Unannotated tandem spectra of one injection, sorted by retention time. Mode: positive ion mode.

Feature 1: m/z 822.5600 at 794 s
ions = {
    183.9469: 2,
    639.4035: 10,
    763.3893: 100,
    804.4356: 75
}

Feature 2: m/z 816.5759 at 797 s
ions = {
    184.0251: 20,
    341.3705: 5,
    385.3032: 3,
    547.2775: 4,
    634.4679: 4,
    675.5406: 5,
    676.5186: 4,
    716.5431: 9,
    730.9971: 4,
    731.7852: 3,
    755.4820: 4,
    757.5013: 3,
    780.4668: 17,
    782.5291: 25,
    785.8314: 3,
    798.5363: 100,
    799.5300: 50,
    802.8328: 6
}

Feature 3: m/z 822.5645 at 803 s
ions = {
    146.9819: 8,
    184.0735: 44,
    638.4802: 3,
    639.4951: 100,
    763.4874: 27
}

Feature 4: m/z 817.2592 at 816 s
ions = {
    184.0735: 24,
    203.0529: 2,
    265.0083: 4,
    283.0190: 100,
    535.4720: 25,
    557.4535: 3
}

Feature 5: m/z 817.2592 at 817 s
ions = {
    183.9951: 12,
    203.0162: 2,
    282.8788: 100,
    535.4178: 35,
    547.2242: 5,
    557.3594: 35,
    575.3273: 5,
    609.2212: 3,
    677.3819: 2,
    732.1670: 3,
    754.3846: 2,
    757.3420: 4,
    758.3157: 2,
    786.9743: 3,
    798.5604: 8,
    799.5334: 30,
    800.4852: 7
}

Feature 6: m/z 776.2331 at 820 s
ions = {
    108.0722: 3,
    125.8440: 4,
    150.0701: 4,
    184.0735: 100,
    223.0628: 10,
    267.0002: 7,
    269.9327: 4,
    281.0512: 14,
    285.0067: 5,
    299.0612: 9,
    323.7482: 4,
    339.1638: 5,
    341.0166: 15,
    355.0710: 32,
    359.0301: 5,
    369.8552: 3,
    439.2827: 9,
    651.4960: 5
}

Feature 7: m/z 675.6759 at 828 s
ions = {
    95.0848: 3,
    97.1009: 4,
    111.1165: 2,
    114.0909: 2,
    121.1000: 2,
    124.9998: 3,
    184.0735: 100,
    185.0771: 23,
    186.0778: 12,
    191.1821: 2,
    303.3049: 6,
    321.3156: 10,
    338.3420: 22
}

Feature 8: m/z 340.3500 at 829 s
ions = {
    150.1444: 3,
    163.1271: 3,
    177.1028: 3,
    185.1333: 3,
    213.2373: 2,
    241.2865: 3,
    255.2860: 4,
    256.2656: 3,
    269.2013: 4,
    270.2139: 3,
    283.3472: 3,
    284.2072: 3,
    303.3286: 4,
    304.2804: 26,
    305.2810: 50,
    321.6993: 4,
    322.3071: 53,
    323.2860: 100
}

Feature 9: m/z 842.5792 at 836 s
ions = {
    183.9955: 8,
    505.1609: 5,
    672.5206: 6,
    674.2077: 12,
    702.2935: 10,
    742.5655: 7,
    744.2812: 4,
    757.2474: 7,
    758.2067: 5,
    765.5733: 4,
    782.4615: 17,
    783.4575: 33,
    806.5565: 6,
    808.4716: 16,
    810.6746: 9,
    811.5129: 6,
    824.5062: 100,
    825.4860: 5
}

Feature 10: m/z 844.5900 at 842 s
ions = {
    146.9820: 5,
    184.0735: 23,
    441.2364: 2,
    661.4808: 100,
    785.4733: 32
}

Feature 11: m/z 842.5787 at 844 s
ions = {
    183.9065: 14,
    189.0970: 9,
    599.5137: 10,
    602.5087: 10,
    662.4301: 14,
    681.4720: 8,
    702.7156: 10,
    742.6133: 9,
    745.6940: 9,
    764.6152: 12,
    782.6540: 9,
    783.5775: 22,
    805.7057: 11,
    806.5865: 15,
    808.6551: 33,
    810.4681: 10,
    824.4951: 100,
    832.2724: 19
}

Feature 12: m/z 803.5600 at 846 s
ions = {
    184.0735: 100,
    185.0771: 11,
    219.1746: 54,
    220.1775: 34,
    221.1812: 8,
    302.2699: 2,
    313.2842: 2,
    357.1349: 2,
    366.3898: 3,
    372.8873: 2,
    453.4752: 2,
    489.2038: 2,
    523.4033: 3
}

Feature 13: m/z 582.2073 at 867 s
ions = {
    237.1039: 47,
    311.1164: 10,
    355.0889: 3,
    371.1105: 11,
    428.3523: 3,
    522.3502: 5,
    523.3183: 8,
    524.3447: 9,
    531.9201: 3,
    533.0603: 100,
    538.4031: 3,
    546.5798: 4,
    550.1441: 5,
    551.9606: 3,
    563.8651: 9,
    564.6214: 18,
    565.5054: 5,
    573.6686: 3
}

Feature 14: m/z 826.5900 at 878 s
ions = {
    125.0000: 2,
    146.9821: 7,
    184.0735: 100,
    185.0774: 7,
    227.1996: 2,
    641.5090: 8,
    642.5153: 19,
    643.5187: 76,
    766.5144: 3,
    767.5117: 26,
    779.9880: 2
}

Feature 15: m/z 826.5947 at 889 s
ions = {
    125.0000: 3,
    146.9815: 2,
    184.0735: 100,
    185.0772: 8,
    186.0780: 2,
    558.4865: 12,
    642.5206: 4,
    643.5162: 13,
    767.5161: 3
}

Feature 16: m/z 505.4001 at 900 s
ions = {
    123.1058: 4,
    209.0723: 3,
    281.1532: 3,
    283.1196: 7,
    312.9825: 4,
    357.2249: 3,
    413.3541: 3,
    421.0003: 4,
    443.4425: 5,
    445.2292: 8,
    447.3280: 17,
    459.4948: 4,
    474.7925: 3,
    487.4691: 28,
    488.5014: 5,
    495.5401: 5,
    496.9406: 100,
    498.9290: 3
}

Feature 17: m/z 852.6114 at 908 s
ions = {
    184.0734: 45,
    185.0773: 3,
    265.0082: 3,
    283.0189: 100,
    570.5470: 28,
    592.5284: 3
}

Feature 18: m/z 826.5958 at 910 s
ions = {
    124.9994: 3,
    146.9815: 7,
    184.0734: 100,
    185.0768: 7,
    641.5073: 4,
    642.5135: 11,
    643.5202: 37,
    767.5134: 17
}

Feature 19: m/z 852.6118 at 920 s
ions = {
    184.0735: 11,
    203.0530: 2,
    265.0083: 4,
    283.0191: 100,
    570.5472: 27,
    592.5287: 4,
    668.5311: 8,
    669.5344: 13,
    793.5273: 3
}

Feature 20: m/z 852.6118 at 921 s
ions = {
    282.9915: 21,
    570.5206: 8,
    592.4944: 8,
    792.5865: 5,
    793.6230: 15,
    834.5729: 100
}

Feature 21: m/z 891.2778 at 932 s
ions = {
    303.0516: 10,
    545.1563: 7,
    592.2921: 17,
    609.6078: 10,
    625.4778: 8,
    631.5339: 7,
    724.4495: 16,
    805.6003: 8,
    806.5956: 16,
    813.2748: 10,
    816.9348: 7,
    831.4762: 100,
    832.5212: 42,
    848.6830: 6,
    856.3766: 7,
    859.6414: 6,
    872.6338: 15,
    873.6566: 18
}

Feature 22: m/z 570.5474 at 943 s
ions = {
    121.1044: 4,
    123.0422: 4,
    135.0547: 8,
    137.0815: 5,
    149.0902: 6,
    151.0767: 4,
    153.1489: 3,
    172.1791: 3,
    207.1562: 4,
    225.1753: 46,
    254.2832: 21,
    272.3088: 100,
    328.3485: 13,
    371.2256: 4,
    496.5150: 13,
    514.3322: 8,
    553.4092: 4,
    570.5389: 44
}

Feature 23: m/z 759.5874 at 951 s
ions = {
    184.0658: 83,
    448.8304: 35,
    461.2496: 13,
    502.3743: 14,
    524.3294: 18,
    558.7006: 14,
    570.5887: 14,
    572.5448: 13,
    608.0023: 21,
    618.0553: 15,
    618.7153: 41,
    619.6466: 37,
    699.4146: 37,
    700.4451: 100,
    701.5034: 85,
    729.7126: 36,
    741.5005: 64,
    742.4772: 27
}

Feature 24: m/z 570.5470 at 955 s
ions = {
    121.0762: 4,
    123.0434: 5,
    134.9903: 12,
    137.0576: 5,
    149.1398: 7,
    151.0360: 4,
    158.1588: 5,
    163.0290: 4,
    207.1200: 5,
    225.1304: 49,
    254.2430: 23,
    271.3243: 9,
    272.2657: 100,
    328.2909: 15,
    371.2796: 3,
    496.5618: 12,
    514.6091: 4,
    570.5396: 46
}

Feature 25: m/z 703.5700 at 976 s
ions = {
    183.9954: 100,
    184.9786: 28,
    186.0495: 8,
    684.5305: 6,
    685.4781: 11
}

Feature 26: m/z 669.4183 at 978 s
ions = {
    99.1299: 8,
    133.9496: 7,
    184.0735: 17,
    213.2191: 7,
    224.9623: 8,
    237.7533: 7,
    283.2639: 18,
    340.8830: 9,
    499.2408: 100,
    500.2435: 16,
    545.4742: 9,
    555.3020: 87,
    556.3052: 24,
    611.3628: 38
}

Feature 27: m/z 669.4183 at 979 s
ions = {
    311.3275: 7,
    413.2803: 6,
    507.4608: 6,
    509.4014: 6,
    539.5262: 6,
    544.6201: 17,
    545.6434: 13,
    593.5676: 6,
    609.4735: 6,
    610.6890: 6,
    611.4334: 100,
    613.4276: 6,
    624.5266: 8,
    638.4811: 6,
    640.7344: 7,
    651.5972: 35,
    652.4810: 17,
    661.0223: 8
}

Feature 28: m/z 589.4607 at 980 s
ions = {
    277.2027: 6,
    313.2321: 10,
    327.2505: 3,
    419.9709: 2,
    475.4431: 2,
    529.4280: 2,
    531.3586: 100,
    570.5591: 3,
    571.4682: 22
}

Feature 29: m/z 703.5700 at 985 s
ions = {
    184.0241: 100,
    184.9984: 28,
    185.9947: 10,
    684.5896: 5,
    685.5584: 12
}

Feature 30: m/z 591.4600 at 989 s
ions = {
    243.1848: 2,
    261.1907: 13,
    292.2505: 2,
    313.2520: 31,
    317.3279: 3,
    335.2226: 18,
    531.2610: 3,
    532.3338: 10,
    533.2960: 36,
    572.4350: 8,
    573.3619: 100,
    574.3005: 33,
    591.4625: 7
}

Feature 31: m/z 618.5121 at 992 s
ions = {
    525.3440: 3,
    526.4594: 2,
    531.2780: 100,
    599.4211: 25,
    600.4354: 15
}

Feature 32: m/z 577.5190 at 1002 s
ions = {
    123.0093: 9,
    135.0044: 22,
    137.0469: 12,
    149.0529: 10,
    151.0116: 12,
    219.2164: 17,
    237.2089: 69,
    239.2223: 32,
    247.2320: 15,
    265.2572: 75,
    267.3235: 24,
    293.3314: 13,
    321.2505: 12,
    341.3106: 17,
    503.4218: 25,
    559.5640: 14,
    560.4796: 9,
    577.5118: 100
}

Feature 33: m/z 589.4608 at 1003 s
ions = {
    220.9293: 6,
    259.1881: 11,
    285.2542: 6,
    287.2743: 13,
    295.2102: 7,
    305.1419: 8,
    313.2518: 17,
    377.1334: 6,
    427.1131: 6,
    501.3789: 8,
    531.3172: 63,
    538.2750: 7,
    545.5723: 12,
    553.5671: 9,
    570.6419: 12,
    571.4200: 100,
    572.3617: 21,
    580.3268: 16
}

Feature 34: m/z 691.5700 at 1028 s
ions = {
    124.9999: 3,
    184.0735: 100,
    185.0770: 26,
    186.0777: 10
}

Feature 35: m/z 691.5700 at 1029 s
ions = {
    183.9967: 100,
    184.9625: 31,
    186.0098: 11,
    672.4793: 5,
    673.5180: 12
}

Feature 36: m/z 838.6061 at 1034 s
ions = {
    183.9262: 6,
    502.3694: 7,
    524.2169: 10,
    651.6721: 3,
    653.4690: 57,
    655.5170: 5,
    676.8683: 3,
    711.5205: 4,
    714.5897: 3,
    753.4329: 4,
    778.5563: 14,
    779.4692: 18,
    780.5264: 100,
    786.6352: 3,
    791.5850: 3,
    802.5095: 5,
    806.5968: 32,
    820.5814: 40
}

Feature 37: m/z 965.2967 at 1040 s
ions = {
    744.5974: 5,
    780.5272: 10,
    781.5694: 10,
    802.4651: 36,
    803.4684: 40,
    804.5083: 10,
    828.5513: 10,
    878.6423: 10,
    879.4670: 100,
    880.5117: 31,
    882.4717: 9,
    904.6902: 13,
    905.5970: 8,
    906.6877: 8,
    907.4368: 10,
    946.7245: 9,
    947.5989: 25,
    948.6508: 15
}

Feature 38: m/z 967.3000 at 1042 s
ions = {
    478.2698: 11,
    625.2748: 7,
    626.1625: 4,
    710.2336: 4,
    743.4193: 2,
    744.4747: 3,
    780.5501: 4,
    802.5408: 28,
    803.6214: 17,
    804.5361: 4,
    806.6757: 2,
    838.6871: 3,
    881.3800: 100,
    882.4042: 56,
    907.6516: 3,
    924.4330: 3,
    948.9648: 7,
    949.6406: 8
}

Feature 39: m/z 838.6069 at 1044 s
ions = {
    478.2727: 3,
    502.4207: 2,
    528.2791: 4,
    653.5371: 80,
    655.2301: 3,
    761.6376: 2,
    762.6099: 3,
    778.5800: 7,
    779.5266: 8,
    780.5901: 100,
    795.6510: 2,
    802.7640: 4,
    803.6996: 3,
    804.6562: 3,
    806.5811: 17,
    820.6075: 17,
    821.4312: 2
}

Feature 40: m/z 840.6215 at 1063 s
ions = {
    183.9854: 23,
    500.2297: 7,
    528.5468: 6,
    584.4846: 9,
    654.8351: 7,
    655.5986: 22,
    657.5731: 6,
    777.5197: 9,
    780.3843: 24,
    781.4557: 88,
    782.5126: 31,
    796.9421: 10,
    804.2339: 8,
    808.5021: 55,
    810.2510: 6,
    818.6815: 6,
    822.5544: 100,
    823.5759: 8
}

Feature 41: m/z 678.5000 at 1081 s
ions = {
    535.5363: 12,
    536.5875: 17,
    537.4334: 100,
    661.4300: 3
}

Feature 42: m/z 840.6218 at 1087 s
ions = {
    183.9854: 6,
    551.2377: 3,
    655.5796: 3,
    676.6331: 2,
    699.6219: 2,
    781.7371: 9,
    782.5620: 100,
    783.2530: 3,
    808.5921: 13,
    822.6894: 12
}

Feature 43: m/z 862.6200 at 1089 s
ions = {
    104.1069: 16,
    138.0019: 5,
    151.0971: 4,
    184.0734: 46,
    186.8533: 6,
    207.8042: 4,
    211.1361: 5,
    235.0831: 5,
    252.2713: 7,
    264.2686: 100,
    282.2811: 15,
    374.1433: 4,
    419.4164: 4,
    490.5050: 8,
    497.2511: 5,
    502.5020: 10,
    504.5168: 5,
    520.5099: 38
}

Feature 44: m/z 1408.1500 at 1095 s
ions = {
    685.5325: 3,
    686.5363: 3,
    703.5749: 85,
    704.5201: 100,
    705.4998: 20,
    717.5121: 4,
    718.5367: 4,
    886.6344: 50,
    887.5736: 73,
    888.5303: 20
}

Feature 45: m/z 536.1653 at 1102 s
ions = {
    147.0659: 24,
    149.0451: 35,
    167.0555: 3,
    207.0328: 3,
    221.0847: 13,
    223.0639: 9,
    225.0432: 4,
    239.0954: 3,
    281.0513: 100,
    299.0620: 43,
    326.9661: 18,
    341.0182: 15,
    344.9768: 13,
    355.0706: 2,
    359.0287: 7,
    415.0371: 32
}

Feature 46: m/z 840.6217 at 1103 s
ions = {
    184.0813: 6,
    504.4136: 3,
    516.6246: 3,
    527.4609: 2,
    655.6350: 8,
    686.9450: 3,
    688.4421: 2,
    698.6825: 6,
    699.7873: 3,
    755.5859: 4,
    780.4157: 3,
    781.4919: 11,
    782.5096: 100,
    808.5604: 36,
    822.5476: 27
}

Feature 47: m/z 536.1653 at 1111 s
ions = {
    147.0658: 21,
    149.0451: 34,
    167.0555: 3,
    221.0847: 12,
    223.0639: 8,
    239.0951: 2,
    281.0513: 100,
    299.0620: 42,
    326.9662: 14,
    341.0182: 15,
    344.9766: 10,
    355.0712: 2,
    359.0286: 7,
    415.0370: 43,
    503.1082: 3
}

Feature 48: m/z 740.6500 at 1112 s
ions = {
    183.9910: 100,
    184.9999: 24,
    185.9925: 9,
    520.4496: 2,
    555.6172: 2,
    599.4684: 15,
    710.7273: 33,
    711.4858: 6,
    721.5860: 2,
    722.5766: 18
}

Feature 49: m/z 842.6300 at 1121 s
ions = {
    659.6120: 5,
    782.6632: 3,
    783.6085: 30,
    784.5567: 100,
    785.1895: 5,
    804.5341: 99,
    805.5563: 27,
    810.6396: 4,
    824.5247: 4
}

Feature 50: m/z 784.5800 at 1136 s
ions = {
    184.0208: 100,
    185.0146: 12,
    185.9813: 2,
    723.5681: 3,
    724.5206: 10,
    725.4299: 2
}

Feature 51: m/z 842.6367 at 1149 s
ions = {
    124.9998: 2,
    146.9821: 15,
    184.0734: 100,
    186.8370: 2,
    502.3305: 3,
    637.5182: 7,
    659.5018: 44,
    783.4923: 4,
    838.3547: 2
}

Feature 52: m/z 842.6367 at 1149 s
ions = {
    184.0706: 8,
    502.3258: 2,
    657.5623: 3,
    659.4916: 13,
    782.7707: 7,
    783.4650: 100,
    784.5312: 63,
    810.6175: 12,
    824.4741: 4
}

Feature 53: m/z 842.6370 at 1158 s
ions = {
    104.1065: 5,
    146.9819: 43,
    149.8898: 4,
    184.0735: 80,
    318.2621: 4,
    329.3246: 3,
    385.2646: 3,
    477.7014: 3,
    484.0173: 3,
    599.2675: 3,
    599.7132: 3,
    637.5228: 19,
    659.5014: 100,
    783.4911: 12,
    809.0910: 3
}

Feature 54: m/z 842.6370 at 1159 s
ions = {
    184.1681: 3,
    659.5574: 12,
    775.6808: 3,
    776.7301: 4,
    782.4889: 5,
    783.4826: 100,
    784.5590: 34,
    810.5500: 13,
    830.5778: 3
}

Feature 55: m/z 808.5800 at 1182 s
ions = {
    183.9505: 99,
    623.4792: 4,
    624.4250: 18,
    625.4246: 7,
    747.4854: 12,
    748.4254: 100,
    749.3741: 30
}

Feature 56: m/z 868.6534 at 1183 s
ions = {
    184.0279: 2,
    462.3883: 3,
    528.2997: 7,
    805.4884: 3,
    808.5413: 13,
    809.5660: 14,
    810.5861: 100,
    836.7938: 3,
    850.6584: 13,
    851.5135: 3
}

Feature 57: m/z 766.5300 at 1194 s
ions = {
    95.0853: 2,
    184.0735: 100,
    313.2742: 2,
    341.3053: 13,
    625.5192: 70
}

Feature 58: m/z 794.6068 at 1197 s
ions = {
    183.9986: 100,
    184.8899: 3,
    611.4839: 14,
    735.4303: 59
}

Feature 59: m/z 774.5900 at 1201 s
ions = {
    184.0434: 100,
    185.0277: 20,
    186.0133: 3,
    649.5144: 14,
    650.5356: 11
}

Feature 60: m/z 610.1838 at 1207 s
ions = {
    147.0659: 9,
    149.0452: 15,
    221.0848: 37,
    239.0952: 8,
    266.9996: 22,
    281.0515: 28,
    285.0099: 21,
    299.0622: 12,
    326.9662: 4,
    344.9773: 3,
    355.0705: 100,
    400.9854: 20,
    415.0374: 11,
    418.9961: 4
}

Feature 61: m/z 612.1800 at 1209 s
ions = {
    147.0659: 14,
    149.0449: 25,
    221.0846: 55,
    222.0851: 15,
    223.0811: 18,
    266.9994: 25,
    268.9965: 14,
    281.0511: 30,
    282.0517: 13,
    283.0482: 19,
    285.0097: 25,
    287.0072: 16,
    299.0618: 12,
    355.0702: 79,
    356.0709: 58,
    357.0680: 100,
    402.9832: 24,
    417.0352: 12
}

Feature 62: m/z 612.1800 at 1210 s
ions = {
    221.1486: 4,
    222.0966: 2,
    223.0628: 3,
    266.9766: 3,
    281.0527: 6,
    282.0390: 2,
    283.0213: 4,
    355.0192: 71,
    356.0326: 59,
    357.0082: 100,
    371.0644: 3,
    372.0451: 3,
    373.0208: 6,
    577.9103: 2,
    579.0432: 8,
    595.0668: 4
}

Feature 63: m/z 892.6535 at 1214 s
ions = {
    464.5033: 2,
    490.3381: 6,
    526.3906: 5,
    611.6008: 3,
    760.5980: 4,
    761.5437: 16,
    832.6307: 8,
    833.5155: 11,
    834.5724: 100,
    874.7860: 3
}

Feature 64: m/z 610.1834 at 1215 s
ions = {
    147.0658: 9,
    149.0450: 14,
    221.0846: 38,
    239.0950: 7,
    266.9992: 21,
    281.0512: 26,
    285.0096: 20,
    299.0620: 11,
    326.9659: 5,
    344.9769: 3,
    355.0702: 100,
    400.9849: 20,
    415.0367: 11,
    418.9948: 4
}

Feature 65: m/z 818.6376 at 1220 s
ions = {
    183.9840: 15,
    478.4235: 4,
    479.3535: 3,
    504.3080: 3,
    675.6562: 2,
    689.9848: 9,
    758.5371: 3,
    759.5085: 16,
    760.5338: 100,
    761.1609: 3,
    786.4363: 4,
    788.3002: 2,
    800.4226: 2
}

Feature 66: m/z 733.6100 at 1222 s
ions = {
    183.9921: 100,
    184.9859: 35,
    185.9683: 13,
    715.5782: 20
}

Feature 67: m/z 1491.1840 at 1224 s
ions = {
    713.6163: 2,
    731.5143: 55,
    745.5031: 4,
    760.4757: 82,
    774.5212: 8,
    943.5143: 100
}

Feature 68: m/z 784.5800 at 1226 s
ions = {
    146.9820: 27,
    184.0735: 100,
    578.5230: 11,
    579.5268: 4,
    599.5016: 4,
    600.5054: 26,
    601.5089: 10,
    724.4974: 20,
    725.5012: 9,
    784.5781: 9
}

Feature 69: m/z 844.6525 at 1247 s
ions = {
    184.0666: 3,
    504.3514: 2,
    506.3448: 7,
    507.2444: 2,
    508.3076: 3,
    527.4128: 2,
    528.3323: 3,
    552.2195: 6,
    701.2033: 8,
    701.9865: 21,
    702.8849: 5,
    784.4462: 3,
    785.4109: 12,
    786.4760: 100,
    812.6930: 2,
    814.4094: 4
}

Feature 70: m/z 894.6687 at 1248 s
ions = {
    490.3863: 5,
    711.3346: 2,
    809.6196: 8,
    834.5186: 5,
    835.4686: 10,
    836.5513: 100,
    876.6431: 28
}

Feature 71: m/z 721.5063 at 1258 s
ions = {
    183.9042: 20,
    280.2971: 43,
    281.3010: 11,
    341.0924: 12,
    345.1579: 14,
    523.5031: 12,
    578.5972: 34,
    579.6603: 33,
    580.5449: 100,
    596.4599: 38,
    597.4606: 36,
    598.1386: 11,
    609.2719: 12,
    661.4907: 23,
    663.7914: 43,
    685.5842: 11,
    703.5812: 31,
    704.4558: 39
}

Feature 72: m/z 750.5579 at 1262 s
ions = {
    95.0853: 3,
    133.1007: 2,
    146.9819: 40,
    184.0735: 62,
    185.0775: 12,
    186.0780: 6,
    359.2589: 6,
    387.2891: 7,
    392.2913: 2,
    439.2030: 5,
    495.2659: 63,
    551.3292: 100,
    603.5404: 4,
    604.5383: 11,
    607.3920: 54,
    625.5169: 5,
    626.5210: 14,
    663.4529: 9
}

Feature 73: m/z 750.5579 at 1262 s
ions = {
    183.9916: 7,
    359.1468: 2,
    364.1924: 5,
    392.2256: 7,
    607.2883: 12,
    625.5074: 32,
    626.4757: 24,
    663.3594: 100,
    732.4871: 2
}

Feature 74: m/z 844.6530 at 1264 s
ions = {
    183.9978: 6,
    526.4086: 4,
    785.4637: 23,
    786.5643: 100,
    812.5312: 11,
    826.6539: 3
}

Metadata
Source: Homo sapiens
Instrument: LTQ Velos ETD
Method: LC-MS/MS lipidomics positive mode
Clinical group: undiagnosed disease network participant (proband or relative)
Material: blood plasma
Study: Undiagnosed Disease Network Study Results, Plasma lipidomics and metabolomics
